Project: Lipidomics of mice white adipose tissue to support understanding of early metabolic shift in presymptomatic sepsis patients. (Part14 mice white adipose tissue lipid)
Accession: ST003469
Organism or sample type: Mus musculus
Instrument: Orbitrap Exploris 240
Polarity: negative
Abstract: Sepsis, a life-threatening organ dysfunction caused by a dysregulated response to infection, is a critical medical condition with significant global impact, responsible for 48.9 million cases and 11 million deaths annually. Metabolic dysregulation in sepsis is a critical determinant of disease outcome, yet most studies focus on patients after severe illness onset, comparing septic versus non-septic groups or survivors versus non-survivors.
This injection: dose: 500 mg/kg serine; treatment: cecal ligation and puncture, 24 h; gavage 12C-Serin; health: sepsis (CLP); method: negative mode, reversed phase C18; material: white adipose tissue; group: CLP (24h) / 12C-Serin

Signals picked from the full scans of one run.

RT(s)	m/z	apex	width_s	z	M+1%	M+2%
807	808.368	1.6e5	8	1	41	-
807	814.400	1.6e5	5	1	63	64
807	607.328	1.4e5	17	-	-	-
807	1293.166	1.3e5	14	-	-	-
807	911.647	1.3e5	5	1	52	-
807	1238.163	1.2e5	8	-	-	-
807	1214.155	1.0e5	11	-	-	-
807	801.531	9.7e4	9	-	-	-
808	995.260	3.1e5	3	1	98	82
808	229.874	1.6e5	18	-	-	-
808	608.192	1.0e5	16	-	-	-
808	766.356	5.9e5	5	1	47	94
808	1016.197	3.8e5	7	1	43	-
808	695.527	2.3e5	5	1	51	-
808	776.385	2.0e5	4	1	56	-
808	231.918	1.5e5	18	-	-	-
808	763.515	1.5e5	4	-	-	-
809	606.195	1.3e5	16	-	-	-
809	789.360	9.4e4	3	-	-	-
810	692.340	5.2e5	3	1	42	-
810	219.892	1.6e5	15	-	-	-
810	1180.120	1.3e5	4	-	-	-
810	416.074	1.1e5	14	-	-	-
810	444.105	9.8e4	18	-	-	-
810	418.071	9.7e4	14	-	-	-
810	894.156	4.5e5	3	-	-	-
810	1152.190	3.3e5	4	-	-	-
810	1154.188	2.8e5	5	-	-	-
810	1024.176	2.8e5	4	-	-	-
810	896.153	2.4e5	3	-	-	-
810	1125.173	1.6e5	4	1	76	60
810	1181.200	1.5e5	5	-	-	-
810	806.103	1.5e5	4	1	71	-
810	1216.131	1.4e5	3	1	54	63
810	303.939	1.1e5	12	-	-	-
811	1111.118	6.0e5	3	-	-	-
811	1092.058	5.8e5	4	1	85	56
811	1090.060	4.8e5	3	1	69	-
811	1113.118	3.7e5	3	-	-	-
811	1037.196	2.2e5	5	1	97	83
811	1056.092	1.2e5	3	1	88	74
811	619.223	1.1e5	11	-	-	-
811	1115.132	1.0e5	5	1	111	90
811	1215.146	9.7e4	5	-	-	-
812	341.049	1.3e5	13	-	-	-
812	1101.174	1.3e5	5	-	-	-
812	305.936	9.0e4	10	-	-	-
812	221.889	1.6e5	16	-	-	-
812	232.915	9.6e4	22	-	-	-
812	446.103	9.0e4	18	-	-	-
813	1040.122	3.9e5	3	1	77	108
813	1032.091	2.4e5	3	1	72	61
813	263.889	1.9e5	18	-	-	-
813	217.866	1.8e5	18	-	-	-
813	778.385	1.5e5	7	-	-	-
813	1030.095	1.4e5	3	1	99	-
813	1052.150	1.2e5	3	-	-	-
813	1051.151	9.2e4	3	-	-	-
814	905.228	7.1e5	3	1	91	86
814	593.122	4.8e5	4	-	-	-
814	743.139	4.8e5	3	-	-	-
814	745.138	2.8e5	3	1	41	-
814	595.121	1.9e5	3	-	-	-
814	964.211	1.4e5	4	-	-	-
814	833.189	1.3e5	3	-	-	-
814	368.889	1.3e5	19	-	-	-
814	294.953	1.1e5	22	-	-	-
814	1279.100	1.1e5	3	-	-	-
815	1108.117	4.7e5	3	1	99	-
815	461.116	1.1e5	20	-	-	-
815	488.828	9.6e4	19	-	-	-
816	803.105	5.1e5	4	1	69	66
816	893.155	4.6e5	4	1	74	-
816	728.560	4.1e5	5	1	52	-
816	1153.187	3.6e5	8	-	-	-
816	1006.168	3.5e5	3	-	-	-
816	1151.189	2.9e5	4	-	-	-
816	1155.188	2.5e5	8	1	58	-
816	1140.204	2.4e5	3	-	-	-
816	439.888	1.1e5	20	-	-	-
816	921.150	1.1e5	3	-	-	-
816	972.191	1.5e5	3	-	-	-
818	203.074	3.3e5	5	-	-	-
818	1312.159	2.5e5	5	-	-	-
818	1290.117	2.2e5	3	-	-	-
818	1342.192	2.1e5	3	-	-	-
818	1221.179	1.9e5	3	1	65	70
818	1340.192	1.8e5	4	-	-	-
818	201.071	1.7e5	4	-	-	-
818	1293.123	1.3e5	4	-	-	-
818	1330.172	1.2e5	5	-	-	-
818	1199.286	6.3e5	4	-	-	-
818	1314.156	4.6e5	4	1	64	54
818	877.214	3.7e5	3	1	47	-
818	1313.160	3.4e5	4	-	-	-
818	778.576	3.2e5	4	-	-	-
818	1301.169	2.7e5	4	1	70	72
818	1322.190	2.4e5	4	1	77	-
818	1285.281	2.3e5	3	1	90	-
818	1055.620	2.2e5	5	-	-	-
818	227.494	1.7e5	4	-	-	-
818	1288.268	1.7e5	3	1	79	-
818	1288.121	1.6e5	3	-	-	-
819	993.649	3.7e5	5	1	67	-
819	1324.189	3.4e5	5	1	97	44
819	847.646	3.3e5	5	1	66	53
819	1088.126	3.2e5	9	-	-	-
819	987.633	2.4e5	4	1	66	-
819	1261.179	2.3e5	5	-	-	-
819	1299.166	2.0e5	4	1	88	-
819	1061.637	1.9e5	4	-	-	-
819	1123.608	1.6e5	3	-	-	-
819	1285.181	1.0e5	5	-	-	-
820	874.665	2.5e5	5	-	-	-
820	1180.179	2.5e5	8	1	51	-
820	915.632	2.1e5	5	1	91	-
820	861.185	1.9e5	3	1	63	-
820	984.622	1.3e5	4	-	-	-
820	983.617	1.0e5	5	-	-	-
820	899.646	5.7e5	5	1	69	-
820	905.228	2.9e5	5	-	-	-
820	907.227	2.9e5	3	-	-	-
820	967.634	2.7e5	4	-	-	-
820	821.630	2.0e5	5	1	40	53
820	1029.605	1.3e5	3	-	-	-
820	889.616	1.2e5	4	-	-	-
821	1099.190	3.0e5	11	1	81	-
821	1097.201	2.5e5	5	1	90	-
821	493.242	1.6e5	5	-	-	-
821	1035.621	1.1e5	3	-	-	-
821	1071.167	9.5e4	3	-	-	-
821	729.473	5.2e5	3	1	40	-
821	725.499	4.2e5	3	1	37	-
821	1179.182	3.9e5	14	-	-	-
821	748.398	2.8e5	3	1	52	-
821	1227.217	1.5e5	5	1	70	-
821	259.934	1.2e5	157	-	-	-
821	379.156	1.0e5	13	-	-	-
822	221.842	1.7e5	5	-	-	-
822	229.921	1.6e5	5	-	-	-
822	512.166	1.1e5	5	-	-	-
823	1159.237	6.0e5	3	1	111	-
823	229.874	1.4e5	7	-	-	-
823	227.894	9.4e4	15	-	-	-
823	225.897	2.9e5	16	-	-	-
823	1101.267	1.7e5	17	-	-	-
823	870.667	1.1e5	3	1	56	-
823	673.500	1.0e5	5	-	-	-
824	1277.100	6.4e5	6	1	124	-
824	751.515	6.1e5	5	1	44	12
824	755.489	5.2e5	5	1	36	-
824	226.966	2.9e5	16	-	-	-
824	777.363	1.8e5	4	-	-	-
824	576.863	1.6e5	14	-	-	-
824	365.884	1.5e5	12	-	-	-
824	241.946	1.3e5	15	-	-	-
824	755.400	1.1e5	4	-	-	-
824	1312.902	9.7e4	3	-	-	-
825	784.442	5.3e5	3	1	48	-
825	421.226	4.9e5	8	-	-	-
825	239.949	3.3e5	16	-	-	-
825	492.362	3.0e5	11	-	-	-
825	844.651	2.6e5	3	1	43	-
825	1288.034	2.5e5	3	1	72	-
825	205.988	2.4e5	16	-	-	-
825	693.440	2.2e5	4	1	53	-
825	1099.271	2.1e5	10	-	-	-
825	1322.931	1.8e5	3	1	79	-
825	420.841	1.7e5	16	-	-	-
825	1010.131	1.6e5	4	1	74	-
825	779.360	1.6e5	4	-	-	-
825	1304.005	1.6e5	3	1	84	-
825	750.517	1.5e5	4	-	-	-
825	277.184	1.5e5	9	-	-	-
825	1009.130	1.5e5	5	-	-	-
825	739.406	1.5e5	3	-	-	-
825	312.172	1.4e5	9	-	-	-
825	326.188	1.4e5	11	-	-	-
825	610.561	1.2e5	11	-	-	-
825	1332.959	1.2e5	3	1	77	-
825	754.575	1.2e5	3	1	59	-
825	737.406	1.1e5	3	1	56	-
825	293.178	9.9e4	10	-	-	-
825	339.200	4.0e5	12	-	-	-
825	639.520	3.8e5	3	1	37	-
825	288.936	3.3e5	13	-	-	-
825	1207.061	3.0e5	5	1	70	52
825	1205.061	2.4e5	4	1	100	-
825	1267.229	2.1e5	19	-	-	-
825	1101.185	2.0e5	13	1	68	46
825	1368.152	1.9e5	7	1	108	-
825	1296.112	1.8e5	5	1	112	73
825	1253.066	1.6e5	3	1	50	-
825	1251.068	1.3e5	3	1	103	-
825	424.911	9.8e4	10	-	-	-
826	248.900	1.5e5	9	-	-	-
826	1295.112	1.2e5	5	-	-	-
826	644.850	1.0e5	20	-	-	-
827	1324.307	9.4e4	5	1	130	107
827	1337.067	9.4e4	5	1	118	-
